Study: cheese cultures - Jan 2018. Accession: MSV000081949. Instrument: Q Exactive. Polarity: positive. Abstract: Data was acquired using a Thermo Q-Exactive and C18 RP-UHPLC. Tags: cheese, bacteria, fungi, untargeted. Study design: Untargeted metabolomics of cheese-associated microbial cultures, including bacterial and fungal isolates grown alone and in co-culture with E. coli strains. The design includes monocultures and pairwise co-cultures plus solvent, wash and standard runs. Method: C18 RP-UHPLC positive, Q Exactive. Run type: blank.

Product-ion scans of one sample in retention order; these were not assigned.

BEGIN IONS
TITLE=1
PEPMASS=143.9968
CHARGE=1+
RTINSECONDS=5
79.0180 4
84.9598 100
97.0076 14
102.0130 4
102.9702 19
104.0085 2
120.0236 43
120.9808 6
121.9661 7
122.0192 78
END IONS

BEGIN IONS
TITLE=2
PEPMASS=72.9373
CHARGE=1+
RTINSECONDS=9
53.0390 3
55.0547 100
55.9348 15
56.0581 2
57.0578 21
60.9580 2
72.9374 100
END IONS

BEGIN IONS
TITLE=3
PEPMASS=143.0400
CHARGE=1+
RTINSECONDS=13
56.9653 4
70.0128 6
79.0181 33
84.9598 100
88.0232 17
97.0076 15
102.0130 7
102.9703 19
120.0236 79
120.9808 7
END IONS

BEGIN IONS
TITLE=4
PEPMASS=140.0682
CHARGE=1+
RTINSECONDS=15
57.9352 11
74.0967 60
80.9452 9
82.0139 12
100.0243 65
116.9655 41
116.9716 80
117.9698 10
118.0348 22
140.0682 100
END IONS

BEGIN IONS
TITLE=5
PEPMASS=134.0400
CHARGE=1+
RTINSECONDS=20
56.9653 5
78.9972 7
84.9598 22
93.0126 6
97.0077 43
102.0130 9
102.9702 4
111.0233 74
120.0236 100
134.0392 43
END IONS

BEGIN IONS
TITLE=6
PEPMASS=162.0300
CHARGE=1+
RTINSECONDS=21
84.9598 100
97.0075 12
102.9703 15
111.0233 27
128.9508 18
130.0081 13
138.0341 13
140.0298 19
146.9613 15
148.0185 17
END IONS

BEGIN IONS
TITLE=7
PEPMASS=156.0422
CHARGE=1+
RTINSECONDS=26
72.9374 53
74.0967 15
90.9475 13
113.9637 75
114.9653 15
130.0629 10
131.9741 32
132.9592 9
132.9778 11
156.0421 100
END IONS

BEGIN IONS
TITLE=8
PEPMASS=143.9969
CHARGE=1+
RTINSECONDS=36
70.0128 4
79.0180 22
84.9598 100
88.0232 12
97.0076 12
102.9702 20
120.0236 41
120.9808 6
121.9661 5
122.0192 73
END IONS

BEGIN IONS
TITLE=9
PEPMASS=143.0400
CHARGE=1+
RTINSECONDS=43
70.0128 7
78.9971 5
79.0180 44
84.9597 98
88.0231 21
97.0075 17
102.0130 8
102.9702 19
120.0235 100
120.9807 8
END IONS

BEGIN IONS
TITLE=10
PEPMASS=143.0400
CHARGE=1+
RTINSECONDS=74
56.9652 5
70.0128 7
79.0180 44
84.9598 100
88.0231 25
97.0076 17
102.0129 8
102.9702 19
120.0235 92
120.9807 7
END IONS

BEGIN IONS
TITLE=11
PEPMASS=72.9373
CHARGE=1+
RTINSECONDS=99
55.0547 88
55.9349 14
56.0500 2
56.0581 6
57.0578 21
58.0610 2
62.9901 2
72.9374 100
END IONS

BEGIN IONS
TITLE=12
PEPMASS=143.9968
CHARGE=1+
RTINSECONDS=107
78.9971 3
79.0181 6
84.9598 100
88.0231 3
97.0076 11
102.9702 19
120.0236 37
120.9809 6
121.9661 6
122.0192 76
END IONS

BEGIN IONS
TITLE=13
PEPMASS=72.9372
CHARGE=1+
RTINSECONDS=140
53.0390 3
55.0547 97
55.9349 14
56.0580 7
57.0578 25
61.0108 5
72.9374 100
END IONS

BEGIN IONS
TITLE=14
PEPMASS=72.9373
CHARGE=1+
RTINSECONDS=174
55.0548 100
55.9349 13
56.0581 6
57.0578 27
62.9901 6
72.9374 81
END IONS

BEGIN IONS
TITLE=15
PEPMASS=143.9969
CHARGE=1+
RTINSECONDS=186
78.9972 3
79.0181 8
84.9598 100
88.0232 5
97.0077 13
102.9703 20
120.0236 42
120.9808 6
121.9662 9
122.0192 92
END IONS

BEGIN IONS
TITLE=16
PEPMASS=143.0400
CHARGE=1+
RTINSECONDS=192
56.9653 5
70.0128 8
79.0180 54
84.9598 92
88.0232 26
97.0076 20
102.0130 8
102.9702 18
120.0236 100
120.9807 6
END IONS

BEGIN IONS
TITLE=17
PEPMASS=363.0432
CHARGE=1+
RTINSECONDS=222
84.9598 8
146.9945 5
208.0394 21
226.0504 8
271.7540 4
323.0554 18
335.0476 30
353.0587 100
363.0432 38
END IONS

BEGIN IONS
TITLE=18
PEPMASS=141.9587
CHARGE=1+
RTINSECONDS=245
60.9581 7
72.9374 8
79.0180 43
88.0232 24
97.0076 17
100.0242 6
102.0129 7
113.9637 8
118.9682 7
120.0236 100
END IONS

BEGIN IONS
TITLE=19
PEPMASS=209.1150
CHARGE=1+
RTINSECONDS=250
84.9598 100
85.9633 11
86.9559 5
102.9703 16
120.9807 7
125.9862 14
143.9969 28
145.0008 8
186.9654 5
209.1149 29
END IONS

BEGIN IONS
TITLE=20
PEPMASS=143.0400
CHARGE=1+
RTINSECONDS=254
56.9653 10
60.9581 6
70.0128 18
79.0181 100
84.9598 52
88.0232 53
97.0076 18
102.0129 8
102.9702 9
120.0236 92
END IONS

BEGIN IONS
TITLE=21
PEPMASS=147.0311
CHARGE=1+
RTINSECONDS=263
88.9527 8
97.0077 25
120.0236 9
122.0193 24
123.0226 9
123.9644 63
124.0149 100
128.9508 8
142.0255 11
147.0310 8
END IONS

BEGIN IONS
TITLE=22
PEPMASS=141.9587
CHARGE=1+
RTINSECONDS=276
56.9653 8
60.9581 5
70.0129 17
79.0181 100
88.0232 51
97.0077 8
100.0244 3
102.0129 4
118.9679 4
120.0236 45
END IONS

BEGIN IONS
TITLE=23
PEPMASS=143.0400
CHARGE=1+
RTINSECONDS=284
56.9653 11
60.9581 3
70.0128 19
79.0181 100
84.9598 13
88.0232 43
97.0077 5
102.0130 2
102.9702 2
120.0236 25
END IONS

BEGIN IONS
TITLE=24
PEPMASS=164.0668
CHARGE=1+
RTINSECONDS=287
82.0139 16
83.0605 4
100.0244 100
101.0251 9
118.0349 39
119.0355 4
123.0404 9
140.0297 8
141.0508 3
148.0867 6
END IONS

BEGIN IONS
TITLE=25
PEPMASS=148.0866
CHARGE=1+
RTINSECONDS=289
88.9527 27
89.9398 8
97.0079 35
107.9505 14
120.0238 13
124.0149 14
125.9608 16
130.0081 8
130.9664 18
148.0868 100
END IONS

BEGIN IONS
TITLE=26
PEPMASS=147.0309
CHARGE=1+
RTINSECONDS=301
64.9276 9
64.9551 9
97.0077 14
105.9539 9
122.0192 20
123.0227 10
123.9644 68
124.0149 100
142.0254 9
147.0307 9
END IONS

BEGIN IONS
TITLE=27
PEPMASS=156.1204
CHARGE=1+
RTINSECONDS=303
56.9653 34
74.0966 8
74.9378 13
77.0419 10
93.0367 9
97.9913 10
105.0730 100
115.9641 47
133.1043 26
133.9745 17
END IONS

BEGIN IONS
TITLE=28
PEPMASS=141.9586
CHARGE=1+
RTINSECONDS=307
56.9653 8
60.9581 4
70.0128 19
79.0180 100
88.0232 50
97.0075 4
118.9675 4
120.0236 21
END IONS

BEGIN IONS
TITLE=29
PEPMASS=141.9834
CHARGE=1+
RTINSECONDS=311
56.9652 12
70.0128 18
79.0180 100
84.9597 31
88.0231 49
97.0076 11
102.9702 6
120.0235 28
121.9660 13
122.0191 83
END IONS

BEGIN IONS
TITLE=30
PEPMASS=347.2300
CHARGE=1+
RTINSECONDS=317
51.0790 2
69.6627 2
77.3086 2
80.7640 2
80.9481 14
208.5790 2
347.2304 100
END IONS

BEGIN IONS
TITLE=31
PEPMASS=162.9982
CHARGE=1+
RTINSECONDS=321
80.9452 6
82.0139 18
100.0243 100
116.9662 12
117.0699 9
118.0349 35
123.0403 9
139.9821 30
140.0298 43
145.0649 9
END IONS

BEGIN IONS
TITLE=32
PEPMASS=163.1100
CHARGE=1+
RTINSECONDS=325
82.0138 16
100.0243 100
105.0336 5
116.9661 6
118.0349 37
123.0402 11
123.0803 5
139.9821 18
140.0297 27
163.1118 25
END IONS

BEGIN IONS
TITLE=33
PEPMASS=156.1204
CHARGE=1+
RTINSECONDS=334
56.9652 16
72.9373 8
74.9378 14
77.0419 9
93.0367 8
105.0730 100
113.9636 7
115.9640 44
133.1043 26
133.9746 13
END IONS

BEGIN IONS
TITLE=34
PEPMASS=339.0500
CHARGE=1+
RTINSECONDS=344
61.9650 5
63.9260 6
84.9599 7
227.9038 6
232.9290 29
250.9379 8
315.8872 12
328.0016 8
339.0540 100
END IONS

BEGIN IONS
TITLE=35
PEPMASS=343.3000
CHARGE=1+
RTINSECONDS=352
84.9599 5
134.8719 3
147.8445 3
159.0655 18
222.2109 3
240.2323 100
241.2360 7
255.0233 3
256.8826 14
307.9196 3
END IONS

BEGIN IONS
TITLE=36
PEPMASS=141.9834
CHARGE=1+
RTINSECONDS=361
56.9653 9
60.9581 2
70.0129 19
79.0181 100
88.0232 47
118.9674 8
120.0236 7
END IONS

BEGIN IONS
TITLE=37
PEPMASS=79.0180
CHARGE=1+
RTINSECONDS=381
53.0027 2
56.9653 6
61.0111 23
62.0190 6
62.9903 2
63.9981 75
79.0214 100
END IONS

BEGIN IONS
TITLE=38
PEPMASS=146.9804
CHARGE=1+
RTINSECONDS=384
64.9276 18
64.9552 4
83.0130 4
92.0183 4
105.9537 12
122.0192 6
123.0229 4
123.9644 100
124.0149 37
146.9802 9
END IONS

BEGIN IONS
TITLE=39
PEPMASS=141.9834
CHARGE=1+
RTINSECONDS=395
56.9652 9
70.0128 20
79.0180 100
88.0232 46
102.0338 2
118.9674 9
120.0237 2
END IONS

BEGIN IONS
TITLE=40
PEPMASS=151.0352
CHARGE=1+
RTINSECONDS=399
70.9421 57
70.9581 46
71.9522 71
88.0043 87
89.0020 62
97.0096 50
98.0072 43
111.9683 100
112.9668 34
129.9790 40
END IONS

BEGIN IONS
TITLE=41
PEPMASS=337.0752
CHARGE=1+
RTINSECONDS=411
80.9482 2
84.9596 2
86.0723 2
214.9166 2
232.9280 18
250.9382 11
299.0604 6
337.0738 100
END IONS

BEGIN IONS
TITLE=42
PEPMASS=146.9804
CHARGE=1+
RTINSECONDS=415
64.9276 17
64.9550 5
83.0129 7
92.0180 3
105.9538 9
122.0194 5
123.9644 100
124.0150 24
142.0252 2
146.9803 10
END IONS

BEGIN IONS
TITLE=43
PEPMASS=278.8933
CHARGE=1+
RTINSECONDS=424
50.9349 5
80.9480 100
124.0871 8
137.8662 8
192.9110 32
204.0443 30
210.9222 15
213.9231 38
215.9282 8
219.0564 8
END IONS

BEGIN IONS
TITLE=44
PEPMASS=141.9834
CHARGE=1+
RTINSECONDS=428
56.9652 9
70.0128 21
79.0180 100
88.0232 46
118.9674 11
END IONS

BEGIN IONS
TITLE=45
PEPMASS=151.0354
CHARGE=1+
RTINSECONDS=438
70.9581 24
71.9521 30
88.0043 100
89.0020 63
97.0095 50
98.0072 36
111.0202 43
111.9683 27
112.0179 32
115.9641 24
END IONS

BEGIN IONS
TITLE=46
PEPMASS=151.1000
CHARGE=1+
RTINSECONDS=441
78.9988 7
87.0041 9
88.0042 100
97.0095 59
110.0714 7
111.0202 44
115.9640 24
128.0192 10
133.9746 14
138.9801 8
END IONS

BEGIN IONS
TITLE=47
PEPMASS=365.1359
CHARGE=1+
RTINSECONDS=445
64.9781 3
68.9800 2
90.9767 3
188.9192 4
206.9290 12
224.9402 9
231.7752 3
318.9279 3
323.1840 6
365.1362 100
END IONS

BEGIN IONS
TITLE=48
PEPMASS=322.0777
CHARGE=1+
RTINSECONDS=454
281.0505 10
283.0300 14
299.0613 100
300.0624 18
END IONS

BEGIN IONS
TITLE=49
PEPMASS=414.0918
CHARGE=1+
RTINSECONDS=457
50.0683 5
52.9450 5
72.9444 5
80.9479 9
90.9768 7
102.0305 5
189.1454 6
414.0925 100
END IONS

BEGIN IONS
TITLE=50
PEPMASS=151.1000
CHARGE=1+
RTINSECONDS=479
78.9990 6
87.0041 8
88.0043 100
97.0096 51
110.0713 6
111.0202 47
115.9641 24
133.9746 15
138.9799 11
151.0979 5
END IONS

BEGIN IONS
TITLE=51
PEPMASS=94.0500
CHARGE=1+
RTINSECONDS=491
53.9979 20
54.0344 22
62.0241 4
71.0294 100
72.0281 6
80.0347 17
END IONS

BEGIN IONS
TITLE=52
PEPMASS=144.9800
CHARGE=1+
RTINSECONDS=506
62.9294 16
81.0145 4
103.9555 11
120.9649 5
121.9661 100
144.9821 12
END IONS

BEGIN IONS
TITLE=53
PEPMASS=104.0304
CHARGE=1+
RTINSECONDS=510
57.0455 3
58.0656 100
59.0611 3
60.0448 3
60.0560 3
60.0812 3
62.9294 4
64.0186 4
81.0146 4
100.8823 3
END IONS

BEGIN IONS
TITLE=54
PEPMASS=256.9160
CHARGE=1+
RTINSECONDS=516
56.9163 5
115.9647 10
140.0681 100
233.8994 37
END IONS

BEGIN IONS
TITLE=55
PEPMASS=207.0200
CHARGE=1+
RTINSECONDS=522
84.9598 4
115.9641 100
116.9725 4
133.9746 34
156.9906 10
165.1135 2
165.9910 7
184.0015 12
207.0173 2
END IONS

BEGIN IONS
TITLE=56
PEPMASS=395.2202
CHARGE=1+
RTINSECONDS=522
116.9719 35
158.9951 41
173.0105 55
174.9897 60
177.0058 54
189.0053 67
313.1670 38
331.1777 100
331.8770 28
349.1876 46
END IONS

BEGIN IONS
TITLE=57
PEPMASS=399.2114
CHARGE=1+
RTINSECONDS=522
57.0703 36
115.9643 91
117.9595 100
133.9743 18
135.9700 27
178.9838 9
334.8224 8
335.8200 30
353.8351 7
399.2109 72
END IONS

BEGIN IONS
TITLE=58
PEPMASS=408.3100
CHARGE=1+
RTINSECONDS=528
57.0704 43
81.0187 100
94.0263 34
136.0733 11
150.0891 11
156.1383 30
164.1047 22
178.1203 9
236.1618 23
250.1776 74
END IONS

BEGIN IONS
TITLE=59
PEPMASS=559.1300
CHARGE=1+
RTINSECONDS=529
91.0574 1
226.2152 1
301.0597 1
359.0595 1
559.1311 100
END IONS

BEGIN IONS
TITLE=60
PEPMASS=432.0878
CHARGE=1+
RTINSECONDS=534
73.0471 36
91.0574 100
92.0569 11
93.0544 17
149.0451 13
167.0553 38
169.0517 18
360.0302 15
361.0266 59
362.0267 32
END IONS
